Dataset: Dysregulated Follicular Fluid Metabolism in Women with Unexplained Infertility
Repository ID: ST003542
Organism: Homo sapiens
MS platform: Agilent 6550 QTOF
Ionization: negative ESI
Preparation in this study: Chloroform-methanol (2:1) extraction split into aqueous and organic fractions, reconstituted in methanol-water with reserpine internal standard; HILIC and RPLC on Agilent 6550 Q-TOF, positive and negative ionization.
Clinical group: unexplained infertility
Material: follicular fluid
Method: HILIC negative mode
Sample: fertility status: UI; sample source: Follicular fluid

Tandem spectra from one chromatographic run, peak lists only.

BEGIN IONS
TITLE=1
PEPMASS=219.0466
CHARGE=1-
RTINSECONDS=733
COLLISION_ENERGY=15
111.0346 5
115.0011 22
166.8615 57
168.8559 8
171.0250 9
175.0396 6
183.8615 9
184.8713 11
201.8286 100
203.8282 31
END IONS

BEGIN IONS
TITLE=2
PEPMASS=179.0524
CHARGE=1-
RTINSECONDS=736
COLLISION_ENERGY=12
122.0553 10
138.0439 7
179.0514 100
END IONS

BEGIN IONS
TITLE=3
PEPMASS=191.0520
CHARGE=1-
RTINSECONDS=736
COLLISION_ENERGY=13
101.0211 100
102.0236 47
111.0434 57
129.0121 21
148.0115 37
158.8437 55
160.8380 18
160.9974 17
175.0580 21
191.0515 98
END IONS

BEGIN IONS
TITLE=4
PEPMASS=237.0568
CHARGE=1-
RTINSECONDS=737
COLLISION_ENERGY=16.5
101.0185 28
108.0431 20
114.9993 90
118.0260 19
121.0474 100
122.0556 32
133.0091 36
150.0535 34
166.0862 21
194.0780 19
END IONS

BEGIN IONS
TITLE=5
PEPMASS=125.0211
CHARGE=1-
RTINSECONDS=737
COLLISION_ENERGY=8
125.0214 100
END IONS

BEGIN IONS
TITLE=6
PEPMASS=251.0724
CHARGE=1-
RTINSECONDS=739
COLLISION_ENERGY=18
101.0205 51
102.0243 10
112.0481 10
113.0176 17
119.0326 15
129.0156 29
142.0202 20
178.9446 10
199.8349 14
251.0704 100
END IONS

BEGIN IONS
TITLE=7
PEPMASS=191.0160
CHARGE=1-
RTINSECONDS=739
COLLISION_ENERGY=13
101.0192 79
102.0246 49
102.9996 27
106.0062 26
119.0105 27
131.0297 47
147.0640 39
158.8417 100
160.8359 53
173.0413 32
END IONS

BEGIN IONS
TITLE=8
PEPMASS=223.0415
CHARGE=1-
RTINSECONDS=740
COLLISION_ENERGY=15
101.0216 100
109.9989 60
111.0056 63
114.9898 61
117.0172 74
129.0183 95
133.0097 65
181.0730 88
204.8277 81
205.8245 100
END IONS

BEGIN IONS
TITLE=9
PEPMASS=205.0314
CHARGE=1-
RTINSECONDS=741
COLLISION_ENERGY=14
100.0081 7
115.0000 25
117.0165 10
125.0193 100
126.0239 20
131.0170 11
131.0331 10
161.0390 20
177.0354 6
205.0297 10
END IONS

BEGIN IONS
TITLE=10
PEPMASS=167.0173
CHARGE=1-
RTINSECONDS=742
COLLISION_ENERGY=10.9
107.0070 9
124.0106 87
125.0221 100
127.0317 10
167.0203 79
END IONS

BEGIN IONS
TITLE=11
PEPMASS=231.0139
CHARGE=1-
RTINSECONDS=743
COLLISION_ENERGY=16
109.0295 9
110.9943 9
112.0315 8
118.9759 13
125.0173 12
147.0049 10
151.0556 8
158.0680 7
214.9102 17
231.0127 100
END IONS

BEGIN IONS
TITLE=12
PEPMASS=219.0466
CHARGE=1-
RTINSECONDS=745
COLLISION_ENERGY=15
115.0255 4
166.8622 57
168.8484 4
168.8629 11
174.0737 5
183.8623 4
184.8573 4
201.8300 100
202.8285 9
203.8295 34
END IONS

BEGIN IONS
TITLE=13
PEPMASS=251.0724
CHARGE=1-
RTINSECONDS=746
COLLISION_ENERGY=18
101.0215 39
111.0052 33
113.0218 48
115.0155 28
119.0280 39
129.0150 33
144.0364 4
156.9277 13
159.0501 8
251.0717 100
END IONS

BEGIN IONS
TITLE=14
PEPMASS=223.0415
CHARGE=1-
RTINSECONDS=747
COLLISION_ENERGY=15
105.0312 36
114.9880 32
115.0365 36
129.0078 44
143.0318 47
147.0259 30
177.0168 38
181.0698 31
191.0152 69
205.8248 100
END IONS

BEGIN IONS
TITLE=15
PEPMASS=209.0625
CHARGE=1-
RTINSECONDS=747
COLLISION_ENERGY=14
100.0155 60
115.0396 27
129.0166 47
136.9331 26
159.0250 72
163.8994 22
167.0572 40
175.0401 56
192.9589 34
209.0631 100
END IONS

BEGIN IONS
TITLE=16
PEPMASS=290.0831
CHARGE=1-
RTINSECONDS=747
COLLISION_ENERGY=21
101.0222 4
126.0507 4
128.0322 100
129.0280 8
170.0427 5
200.0504 9
290.0849 6
END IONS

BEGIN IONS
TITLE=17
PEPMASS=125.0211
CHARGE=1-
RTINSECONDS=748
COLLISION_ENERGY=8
106.4274 26
125.0234 100
END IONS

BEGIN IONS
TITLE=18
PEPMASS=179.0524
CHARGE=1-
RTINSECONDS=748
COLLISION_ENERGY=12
101.0236 16
117.0160 51
136.0115 52
144.8690 100
160.9998 60
161.0235 53
166.8592 54
END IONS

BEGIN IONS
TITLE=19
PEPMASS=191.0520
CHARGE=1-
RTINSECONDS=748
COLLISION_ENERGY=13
101.0200 15
108.0165 18
111.0421 10
127.0309 14
131.0308 75
139.0354 11
158.8418 24
160.8380 10
175.0585 74
191.0524 100
END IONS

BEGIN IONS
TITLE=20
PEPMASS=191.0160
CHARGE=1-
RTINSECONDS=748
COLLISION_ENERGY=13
101.0212 100
107.0092 36
115.0396 31
127.0344 32
131.0310 78
137.0228 64
138.9188 30
158.8390 45
175.0572 69
191.0192 34
END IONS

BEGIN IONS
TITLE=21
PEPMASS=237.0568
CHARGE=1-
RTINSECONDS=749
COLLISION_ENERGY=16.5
101.0238 22
114.9996 83
121.0477 100
133.0084 18
137.9905 26
138.0521 25
151.0000 18
192.0604 16
216.9090 21
218.9008 17
END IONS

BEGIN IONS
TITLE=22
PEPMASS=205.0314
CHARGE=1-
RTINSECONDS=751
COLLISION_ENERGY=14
100.0144 8
113.0211 13
125.0206 100
126.0238 30
129.0002 13
131.0323 27
205.0310 24
END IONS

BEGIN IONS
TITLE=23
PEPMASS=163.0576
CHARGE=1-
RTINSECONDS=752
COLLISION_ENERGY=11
117.0502 67
118.0573 16
119.0255 6
119.0572 4
121.0509 10
124.0071 7
145.0360 19
147.0513 9
161.0191 11
163.0565 100
END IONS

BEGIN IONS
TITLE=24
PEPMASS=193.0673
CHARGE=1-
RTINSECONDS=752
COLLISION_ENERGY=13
131.0330 4
158.8443 16
160.7992 4
160.8381 100
175.0554 4
176.0597 4
END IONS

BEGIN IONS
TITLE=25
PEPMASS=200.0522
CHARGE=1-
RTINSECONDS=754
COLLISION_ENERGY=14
125.0173 5
125.9227 10
128.0309 31
129.0332 6
140.0341 5
162.8353 69
164.8315 100
166.8275 31
174.0496 7
182.9917 7
END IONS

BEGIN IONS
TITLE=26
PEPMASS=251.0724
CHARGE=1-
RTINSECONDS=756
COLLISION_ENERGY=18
100.0076 34
101.0205 81
111.0060 100
113.0177 63
119.0319 31
120.0419 60
128.9982 60
129.0164 53
131.0290 22
178.9778 39
END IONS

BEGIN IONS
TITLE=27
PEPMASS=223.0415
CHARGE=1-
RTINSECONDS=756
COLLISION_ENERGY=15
111.0036 98
118.9996 75
126.0277 45
133.0099 100
137.0240 44
147.0301 39
168.8621 35
181.8629 33
205.7994 52
223.0385 63
END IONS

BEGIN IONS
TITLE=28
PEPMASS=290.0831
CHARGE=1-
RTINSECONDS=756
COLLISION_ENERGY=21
101.0219 4
128.0323 100
129.0307 5
200.0516 9
END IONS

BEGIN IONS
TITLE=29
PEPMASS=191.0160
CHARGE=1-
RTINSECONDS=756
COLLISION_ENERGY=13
122.0570 15
127.0304 17
131.0291 48
143.0310 14
149.0382 22
155.0319 32
158.8222 18
158.8574 13
175.0119 33
175.0555 100
END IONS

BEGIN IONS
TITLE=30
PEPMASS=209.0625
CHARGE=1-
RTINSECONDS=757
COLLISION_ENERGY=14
124.0113 33
129.0163 100
130.0106 34
152.8670 26
154.9405 37
167.0702 25
175.0386 68
192.9542 27
206.8946 38
209.0643 80
END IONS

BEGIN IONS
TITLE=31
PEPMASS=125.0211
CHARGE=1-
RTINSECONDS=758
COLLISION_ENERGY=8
125.0214 100
END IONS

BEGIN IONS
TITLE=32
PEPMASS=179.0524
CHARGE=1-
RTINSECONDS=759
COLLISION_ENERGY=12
112.0383 100
113.0174 38
124.0143 19
125.0213 22
137.0513 22
143.8639 22
144.8680 40
161.0377 44
163.0109 18
179.0564 50
END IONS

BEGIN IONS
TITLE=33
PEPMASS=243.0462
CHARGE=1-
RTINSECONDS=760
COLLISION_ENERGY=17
124.0135 23
125.0202 12
152.9919 100
169.0082 7
171.0018 78
243.0477 14
END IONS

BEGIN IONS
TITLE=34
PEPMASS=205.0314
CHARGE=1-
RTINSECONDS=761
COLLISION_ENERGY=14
100.0116 6
101.0235 5
115.0364 7
117.0167 5
125.0204 100
126.0239 11
129.0101 7
131.0281 5
143.0322 16
205.0313 27
END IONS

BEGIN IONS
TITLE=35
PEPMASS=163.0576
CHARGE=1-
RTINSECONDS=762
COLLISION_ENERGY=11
117.0528 100
122.9316 23
129.8677 19
131.0347 11
137.0215 7
163.0579 83
END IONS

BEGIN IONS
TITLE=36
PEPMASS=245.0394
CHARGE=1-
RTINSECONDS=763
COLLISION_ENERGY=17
107.0102 11
113.0219 14
125.0208 22
125.0591 12
143.0132 8
152.9902 100
153.9970 9
171.0042 56
210.0220 14
245.0410 60
END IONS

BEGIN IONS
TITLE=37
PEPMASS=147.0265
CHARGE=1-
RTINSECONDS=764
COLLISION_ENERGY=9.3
101.0235 25
104.9564 33
121.0251 28
131.0272 100
END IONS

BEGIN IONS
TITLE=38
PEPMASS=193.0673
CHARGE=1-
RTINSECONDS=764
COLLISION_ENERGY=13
158.8415 10
160.8378 100
END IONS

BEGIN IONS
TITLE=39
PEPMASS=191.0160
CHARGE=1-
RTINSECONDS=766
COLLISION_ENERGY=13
104.9953 34
129.0120 47
131.0335 100
138.0078 33
158.8269 69
175.0304 20
END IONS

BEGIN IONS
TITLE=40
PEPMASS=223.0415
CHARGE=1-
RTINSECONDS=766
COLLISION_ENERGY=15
114.9996 100
129.0079 33
133.0013 23
135.0409 46
136.9861 49
147.0259 38
168.8498 27
168.8667 39
181.0589 83
191.0129 37
END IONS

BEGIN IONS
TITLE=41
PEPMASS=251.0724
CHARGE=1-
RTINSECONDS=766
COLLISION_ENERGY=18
101.0232 43
111.0052 100
111.0420 24
115.0375 20
129.0138 94
130.0082 16
179.9802 16
199.8387 21
201.8176 16
251.0762 56
END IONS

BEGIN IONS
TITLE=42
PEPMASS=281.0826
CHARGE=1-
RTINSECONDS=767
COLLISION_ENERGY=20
102.9893 6
110.0499 9
111.0061 6
113.0217 100
114.0224 19
129.0164 17
131.0270 10
177.0029 6
238.0452 7
281.0866 7
END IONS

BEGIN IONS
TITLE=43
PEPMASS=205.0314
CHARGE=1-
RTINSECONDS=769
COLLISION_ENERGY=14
100.0087 16
101.0203 14
113.0212 39
116.9984 11
117.0158 24
125.0197 100
126.0253 8
129.0120 16
131.0265 34
143.0276 19
END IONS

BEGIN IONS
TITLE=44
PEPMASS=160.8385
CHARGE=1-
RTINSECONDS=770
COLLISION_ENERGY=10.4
101.0200 10
117.0525 27
118.0283 7
143.0244 4
145.0480 6
160.8375 100
END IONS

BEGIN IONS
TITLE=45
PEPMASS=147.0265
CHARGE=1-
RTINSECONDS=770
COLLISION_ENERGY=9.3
122.0260 61
131.0334 100
138.7318 20
END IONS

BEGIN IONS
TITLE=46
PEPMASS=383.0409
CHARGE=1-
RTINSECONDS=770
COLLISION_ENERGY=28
103.0008 33
103.9954 8
129.0160 10
147.0305 7
148.0301 9
191.0151 100
192.0182 14
278.9727 6
288.8009 6
END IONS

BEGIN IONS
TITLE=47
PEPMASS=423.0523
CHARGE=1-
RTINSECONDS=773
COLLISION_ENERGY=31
111.0045 63
111.0200 79
125.0216 40
129.0133 46
143.0109 49
143.0300 56
169.0287 32
187.0253 40
317.0582 52
423.0549 100
END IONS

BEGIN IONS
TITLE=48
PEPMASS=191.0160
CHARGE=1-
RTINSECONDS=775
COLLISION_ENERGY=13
158.8262 61
177.9928 20
191.0153 100
END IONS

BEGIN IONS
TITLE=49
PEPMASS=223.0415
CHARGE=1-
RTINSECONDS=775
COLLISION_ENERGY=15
102.9974 71
114.9816 88
125.0209 83
130.0225 39
143.0298 71
147.0247 100
172.9733 34
181.0468 39
188.9771 27
191.0048 21
END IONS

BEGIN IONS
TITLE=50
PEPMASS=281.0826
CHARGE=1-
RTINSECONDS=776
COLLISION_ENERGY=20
101.0235 6
111.0052 6
112.0130 8
113.0218 100
114.0259 13
163.0580 12
202.0367 8
205.0622 15
237.0606 7
281.0823 14
END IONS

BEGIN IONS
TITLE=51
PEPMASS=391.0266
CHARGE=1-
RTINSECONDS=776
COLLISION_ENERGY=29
111.0108 12
111.0244 58
155.0124 100
179.0480 37
267.0301 11
285.0390 30
286.0354 12
329.0235 70
330.0266 16
391.0263 60
END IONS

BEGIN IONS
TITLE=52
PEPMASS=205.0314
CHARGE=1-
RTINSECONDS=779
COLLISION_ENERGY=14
100.0076 10
113.0213 19
114.9990 8
116.0435 29
117.0084 22
124.9992 31
125.0190 100
143.0373 7
186.8649 7
205.0300 20
END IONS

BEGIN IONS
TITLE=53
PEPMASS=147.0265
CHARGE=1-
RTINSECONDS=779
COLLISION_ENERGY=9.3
102.9999 66
131.0332 15
134.0352 100
END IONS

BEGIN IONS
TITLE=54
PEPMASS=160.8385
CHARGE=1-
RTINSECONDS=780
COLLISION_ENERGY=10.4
118.0282 41
160.8395 100
END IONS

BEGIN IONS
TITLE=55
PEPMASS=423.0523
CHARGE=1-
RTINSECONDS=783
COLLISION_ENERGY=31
101.0002 54
111.0046 64
111.0230 46
116.0021 37
144.9922 44
147.0432 91
155.0121 100
191.0133 39
231.0258 38
317.0657 36
END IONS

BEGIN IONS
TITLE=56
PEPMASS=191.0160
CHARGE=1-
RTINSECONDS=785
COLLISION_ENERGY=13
147.0217 100
191.0144 54
END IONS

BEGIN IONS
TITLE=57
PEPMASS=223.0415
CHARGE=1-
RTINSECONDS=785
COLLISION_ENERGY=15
129.0154 65
133.0062 100
136.9896 61
143.0307 94
152.8885 24
157.0064 10
190.9932 14
191.0145 31
205.7943 33
205.8288 34
END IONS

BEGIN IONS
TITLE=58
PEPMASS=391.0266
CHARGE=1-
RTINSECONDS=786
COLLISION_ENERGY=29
111.0212 37
129.0130 14
155.0124 43
156.0168 14
179.0488 25
217.0126 15
285.0393 49
329.0286 100
330.0292 23
391.0229 50
END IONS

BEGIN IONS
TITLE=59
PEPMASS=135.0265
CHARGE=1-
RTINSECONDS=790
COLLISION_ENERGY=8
101.9108 27
110.0608 53
135.0270 100
END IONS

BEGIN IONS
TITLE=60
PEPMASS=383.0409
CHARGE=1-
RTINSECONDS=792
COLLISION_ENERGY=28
103.0001 11
129.0121 16
147.0278 32
148.0240 6
174.9199 4
191.0161 100
191.9878 6
192.0194 12
281.0356 6
END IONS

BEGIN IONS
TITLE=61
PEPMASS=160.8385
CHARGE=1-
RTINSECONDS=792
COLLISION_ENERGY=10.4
108.0175 30
118.0245 9
160.8386 100
END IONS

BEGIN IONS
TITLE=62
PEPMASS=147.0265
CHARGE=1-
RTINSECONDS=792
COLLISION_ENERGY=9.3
129.0160 100
END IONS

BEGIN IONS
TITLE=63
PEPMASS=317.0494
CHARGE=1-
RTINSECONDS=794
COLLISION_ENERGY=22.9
113.0213 7
127.8668 10
134.9717 7
148.9893 7
152.9834 14
165.9843 8
174.9196 14
217.0673 8
225.0034 33
317.0500 100
END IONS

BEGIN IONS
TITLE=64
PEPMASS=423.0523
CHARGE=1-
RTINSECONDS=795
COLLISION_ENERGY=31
101.0026 32
111.0065 30
113.0216 24
143.0131 21
144.9902 20
147.0404 100
155.0131 51
169.0250 43
173.0233 25
423.0572 60
END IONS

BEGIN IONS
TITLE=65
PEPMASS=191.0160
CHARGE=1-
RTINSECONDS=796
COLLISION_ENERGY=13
102.9785 60
108.0174 38
114.9990 45
115.0365 100
119.0138 25
123.0391 53
158.8438 61
175.0396 55
191.0146 59
END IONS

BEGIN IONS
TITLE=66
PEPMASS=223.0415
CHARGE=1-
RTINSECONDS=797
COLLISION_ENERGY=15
106.8985 34
119.0330 43
133.0107 44
147.0260 84
148.0240 24
170.8502 23
180.0643 29
181.0564 32
204.8263 25
205.8231 100
END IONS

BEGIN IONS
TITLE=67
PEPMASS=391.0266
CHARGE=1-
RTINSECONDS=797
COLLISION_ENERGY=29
111.0229 68
155.0111 100
191.0136 16
215.0321 18
223.0342 22
259.0219 17
285.0775 20
328.9937 24
329.0255 53
391.0245 84
END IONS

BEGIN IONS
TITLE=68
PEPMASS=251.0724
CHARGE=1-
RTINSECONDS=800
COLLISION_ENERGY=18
101.0196 80
109.0226 38
114.0079 23
131.0298 100
132.9893 29
142.0156 37
173.0338 21
188.8312 23
217.8439 39
251.0702 93
END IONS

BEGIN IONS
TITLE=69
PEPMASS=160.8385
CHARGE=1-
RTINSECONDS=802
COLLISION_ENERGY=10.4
118.0252 15
133.0138 8
160.8374 100
END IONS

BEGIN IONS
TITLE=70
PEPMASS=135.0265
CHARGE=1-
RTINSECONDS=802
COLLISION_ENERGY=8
134.8589 16
134.9965 5
135.0278 100
END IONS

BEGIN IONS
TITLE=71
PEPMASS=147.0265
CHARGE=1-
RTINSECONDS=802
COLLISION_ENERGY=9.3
104.9562 100
116.8961 68
END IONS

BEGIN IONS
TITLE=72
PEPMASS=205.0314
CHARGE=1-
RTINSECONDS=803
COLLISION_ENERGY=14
100.0076 8
100.9850 9
115.0364 10
117.0191 11
118.0207 5
125.0217 100
143.0213 17
168.8593 20
169.0115 7
170.8627 15
END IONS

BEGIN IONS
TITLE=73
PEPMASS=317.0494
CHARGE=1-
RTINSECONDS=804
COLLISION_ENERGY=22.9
106.9790 23
127.8656 32
132.9891 23
134.9723 24
152.9819 40
174.9214 48
176.9201 39
225.0015 73
225.9924 21
317.0496 100
END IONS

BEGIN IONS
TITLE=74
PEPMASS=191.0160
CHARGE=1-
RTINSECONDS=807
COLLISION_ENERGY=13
101.0025 53
109.0331 25
113.0211 80
117.0316 78
127.0379 100
131.0295 78
155.0269 67
158.8438 32
END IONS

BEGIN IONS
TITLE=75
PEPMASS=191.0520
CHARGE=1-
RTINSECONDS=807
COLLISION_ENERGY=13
108.0212 17
109.0260 21
111.0200 7
111.0383 12
123.0394 8
127.0381 10
129.0084 7
130.0185 3
158.8525 1
191.0505 100
END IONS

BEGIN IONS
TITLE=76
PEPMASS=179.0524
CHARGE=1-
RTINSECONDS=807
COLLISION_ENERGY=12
100.0118 14
124.0152 27
131.0210 11
131.0329 13
140.0310 12
143.0340 20
143.8597 7
145.0441 48
161.0381 23
179.0511 100
END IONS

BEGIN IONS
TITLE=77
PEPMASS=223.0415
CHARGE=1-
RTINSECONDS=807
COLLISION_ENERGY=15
103.0140 33
114.9881 86
115.0288 37
119.0139 36
138.9958 45
169.8546 48
189.0190 100
204.8164 79
205.8249 74
206.8980 31
END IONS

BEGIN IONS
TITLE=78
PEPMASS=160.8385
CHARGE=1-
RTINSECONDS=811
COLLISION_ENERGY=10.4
103.0000 9
118.0261 3
160.8378 100
END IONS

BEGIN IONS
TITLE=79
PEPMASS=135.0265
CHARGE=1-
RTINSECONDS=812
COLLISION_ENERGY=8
100.9255 30
117.0194 23
135.0249 100
END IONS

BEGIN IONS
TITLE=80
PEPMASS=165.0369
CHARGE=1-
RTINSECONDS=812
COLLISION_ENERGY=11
124.0106 12
129.0161 37
147.0113 27
148.9568 35
165.0371 100
END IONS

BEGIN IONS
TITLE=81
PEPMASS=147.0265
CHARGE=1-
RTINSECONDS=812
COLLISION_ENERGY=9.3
102.9681 45
102.9928 100
118.9759 79
END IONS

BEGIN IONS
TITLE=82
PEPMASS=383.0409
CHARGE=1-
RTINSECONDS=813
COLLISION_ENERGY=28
101.0198 11
102.9960 11
125.0212 6
147.0213 14
148.0621 7
159.0063 9
191.0160 100
191.0490 15
192.0163 8
200.9877 11
END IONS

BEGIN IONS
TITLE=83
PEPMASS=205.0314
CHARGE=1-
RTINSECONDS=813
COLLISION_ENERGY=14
114.9990 21
117.0166 23
122.9967 24
125.0206 35
131.0327 30
134.9722 18
145.0357 18
172.8767 18
187.0195 33
205.0314 100
END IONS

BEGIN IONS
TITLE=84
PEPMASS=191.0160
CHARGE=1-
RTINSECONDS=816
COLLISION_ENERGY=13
111.0351 42
117.0129 16
127.0342 41
137.0214 15
153.0177 40
158.8440 100
162.8357 35
173.0408 16
END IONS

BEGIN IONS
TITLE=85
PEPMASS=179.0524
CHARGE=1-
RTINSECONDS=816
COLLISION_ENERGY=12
100.0110 27
143.0298 8
161.0406 37
162.0499 9
179.0518 100
END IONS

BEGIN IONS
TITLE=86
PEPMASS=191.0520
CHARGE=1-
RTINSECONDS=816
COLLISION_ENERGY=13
100.0458 5
108.0137 9
113.0396 7
119.0146 7
127.0325 10
129.0160 5
155.0271 6
158.8438 7
175.0440 6
191.0516 100
END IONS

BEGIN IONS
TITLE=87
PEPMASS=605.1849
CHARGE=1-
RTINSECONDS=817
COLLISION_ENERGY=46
101.0201 13
112.9990 10
113.0215 100
129.0118 9
151.0581 81
152.0615 22
173.0385 19
190.0405 11
245.0606 8
283.0959 11
END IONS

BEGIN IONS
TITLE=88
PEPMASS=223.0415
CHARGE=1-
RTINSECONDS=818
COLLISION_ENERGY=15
102.9997 38
109.9987 72
111.0054 70
119.0138 37
129.0081 33
131.0192 47
136.9892 44
166.8600 79
181.0681 100
205.8242 89
END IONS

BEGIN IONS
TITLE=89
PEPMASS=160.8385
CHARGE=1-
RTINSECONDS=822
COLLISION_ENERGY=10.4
100.0108 3
101.0165 11
102.9930 10
134.0033 14
134.0230 9
160.8390 100
END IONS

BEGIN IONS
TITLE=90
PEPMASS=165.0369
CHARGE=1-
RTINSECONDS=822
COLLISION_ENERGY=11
129.0199 23
148.0282 18
165.0382 100
END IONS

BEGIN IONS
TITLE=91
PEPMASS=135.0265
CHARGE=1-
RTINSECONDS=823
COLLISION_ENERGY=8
117.0166 3
135.0248 100
END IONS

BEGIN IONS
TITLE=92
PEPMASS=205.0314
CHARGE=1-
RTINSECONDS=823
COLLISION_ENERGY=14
113.0221 26
115.0025 33
118.0221 39
125.0188 100
126.0234 10
131.0131 24
132.9130 15
147.0253 11
180.0642 11
205.0319 60
END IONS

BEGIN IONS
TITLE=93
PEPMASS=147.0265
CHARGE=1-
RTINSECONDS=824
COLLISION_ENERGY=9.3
102.9929 59
121.0130 100
121.0241 79
END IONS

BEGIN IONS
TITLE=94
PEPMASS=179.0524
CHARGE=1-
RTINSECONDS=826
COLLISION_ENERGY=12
100.0042 51
103.9154 11
147.8884 22
177.0400 33
179.0520 100
END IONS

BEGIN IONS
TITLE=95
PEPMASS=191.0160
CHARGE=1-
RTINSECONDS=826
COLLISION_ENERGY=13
107.0215 62
109.0214 100
136.0064 92
137.0147 52
160.8203 43
162.0361 56
171.0229 43
173.0411 78
176.8906 51
178.0282 43
END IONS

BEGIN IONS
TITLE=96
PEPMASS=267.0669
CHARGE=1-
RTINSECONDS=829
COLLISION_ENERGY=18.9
101.0203 39
102.9988 38
105.0104 47
113.0221 100
115.0326 26
119.0323 80
135.0288 19
149.0425 21
151.0594 21
158.9848 26
END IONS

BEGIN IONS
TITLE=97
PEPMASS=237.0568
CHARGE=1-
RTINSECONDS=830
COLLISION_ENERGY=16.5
101.0199 44
113.0219 23
117.0181 21
129.0118 11
135.0410 12
152.0024 8
218.9039 17
220.8987 15
221.0677 12
237.0560 100
END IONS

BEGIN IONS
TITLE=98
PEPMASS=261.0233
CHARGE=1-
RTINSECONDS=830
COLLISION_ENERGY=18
101.0200 19
111.0065 36
119.0100 16
125.0214 15
138.9966 15
181.0658 41
185.8334 15
205.8240 24
223.8320 19
261.0241 100
END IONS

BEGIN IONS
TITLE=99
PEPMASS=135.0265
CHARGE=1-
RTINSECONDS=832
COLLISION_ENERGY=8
108.0004 4
109.0113 9
135.0277 100
END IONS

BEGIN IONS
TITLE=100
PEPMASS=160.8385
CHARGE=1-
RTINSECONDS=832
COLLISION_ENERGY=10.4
101.0203 7
118.0149 4
118.0275 4
143.0299 4
160.8378 100
END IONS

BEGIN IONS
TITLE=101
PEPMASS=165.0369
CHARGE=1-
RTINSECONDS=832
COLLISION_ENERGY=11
105.0153 100
129.0070 10
147.0219 15
151.0173 7
165.0376 38
END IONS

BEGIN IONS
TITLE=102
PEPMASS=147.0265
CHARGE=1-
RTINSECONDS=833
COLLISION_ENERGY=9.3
102.9999 45
147.0272 100
END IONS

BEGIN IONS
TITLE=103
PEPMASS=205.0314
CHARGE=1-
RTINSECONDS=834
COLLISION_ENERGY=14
101.0221 14
113.0215 39
125.0204 100
126.0277 30
131.0291 27
146.0439 16
147.9944 16
161.0327 20
162.0108 30
162.9869 27
END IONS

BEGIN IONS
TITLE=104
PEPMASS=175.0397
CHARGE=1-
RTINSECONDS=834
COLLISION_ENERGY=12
100.9817 7
101.0040 19
119.0096 11
130.9604 7
133.9912 8
134.9728 8
145.0280 6
146.9458 6
156.9408 10
175.0366 100
END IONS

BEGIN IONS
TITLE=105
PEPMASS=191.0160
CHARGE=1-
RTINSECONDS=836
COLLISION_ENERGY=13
109.0261 21
111.0420 40
127.0186 45
136.8191 50
145.0464 66
147.0032 35
148.0034 100
158.8396 64
173.0476 92
174.0429 57
END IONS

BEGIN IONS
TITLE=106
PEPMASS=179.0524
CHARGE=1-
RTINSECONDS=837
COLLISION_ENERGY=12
110.0207 81
131.0329 96
139.0357 94
143.0335 100
161.0234 45
END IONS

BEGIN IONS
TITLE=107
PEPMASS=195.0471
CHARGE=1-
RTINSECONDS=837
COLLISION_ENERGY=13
160.8383 100
162.8349 43
195.0466 6
END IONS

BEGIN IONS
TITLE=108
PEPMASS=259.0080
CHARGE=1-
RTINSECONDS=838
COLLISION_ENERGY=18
138.9662 59
186.8701 20
198.9872 56
203.8269 100
205.8245 40
220.8407 18
221.8383 52
222.8374 18
223.8344 41
259.0044 39
END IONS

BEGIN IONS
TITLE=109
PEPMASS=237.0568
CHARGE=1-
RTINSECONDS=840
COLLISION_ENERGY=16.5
101.0160 19
117.0153 25
117.0318 24
120.9641 22
128.9847 22
131.0290 21
202.9802 21
216.9038 38
218.8783 21
237.0570 100
END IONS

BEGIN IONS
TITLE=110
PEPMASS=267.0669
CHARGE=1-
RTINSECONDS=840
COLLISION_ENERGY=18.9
101.0210 16
112.0056 19
113.0187 100
116.9938 10
129.0174 18
136.9864 14
148.9872 11
151.0026 11
177.0400 8
267.0659 77
END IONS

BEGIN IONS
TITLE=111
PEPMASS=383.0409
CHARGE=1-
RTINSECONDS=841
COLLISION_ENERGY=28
103.0014 26
125.0225 8
129.0174 12
143.0138 5
147.0248 17
178.9962 10
185.0266 6
188.9794 5
190.9761 6
191.0153 100
END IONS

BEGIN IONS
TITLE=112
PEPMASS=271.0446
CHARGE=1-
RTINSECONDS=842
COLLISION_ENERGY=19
119.0328 100
120.9881 51
123.0064 38
132.9893 62
140.0695 29
151.0041 61
165.0023 29
166.0132 34
186.9886 35
224.0078 46
END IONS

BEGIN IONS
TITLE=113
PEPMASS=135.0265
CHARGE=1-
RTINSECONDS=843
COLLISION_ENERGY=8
135.0252 100
END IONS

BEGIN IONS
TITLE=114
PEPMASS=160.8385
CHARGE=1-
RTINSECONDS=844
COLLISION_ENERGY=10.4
105.0133 17
118.0267 48
160.8369 100
END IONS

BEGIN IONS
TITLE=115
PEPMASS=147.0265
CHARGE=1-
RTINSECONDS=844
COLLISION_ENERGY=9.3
102.9999 47
120.7148 100
138.5022 13
END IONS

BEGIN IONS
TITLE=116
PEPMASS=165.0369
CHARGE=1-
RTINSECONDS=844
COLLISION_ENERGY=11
105.0164 75
106.0147 31
106.9969 43
135.0248 4
147.0204 7
165.0384 100
END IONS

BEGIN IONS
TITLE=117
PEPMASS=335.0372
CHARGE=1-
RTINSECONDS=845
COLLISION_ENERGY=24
129.0352 27
135.0044 34
135.0267 50
137.0251 69
161.0219 54
164.0339 32
191.0289 43
273.0339 37
291.0499 42
335.0328 100
END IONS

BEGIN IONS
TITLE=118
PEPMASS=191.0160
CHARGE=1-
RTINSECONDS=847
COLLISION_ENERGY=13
102.9999 100
END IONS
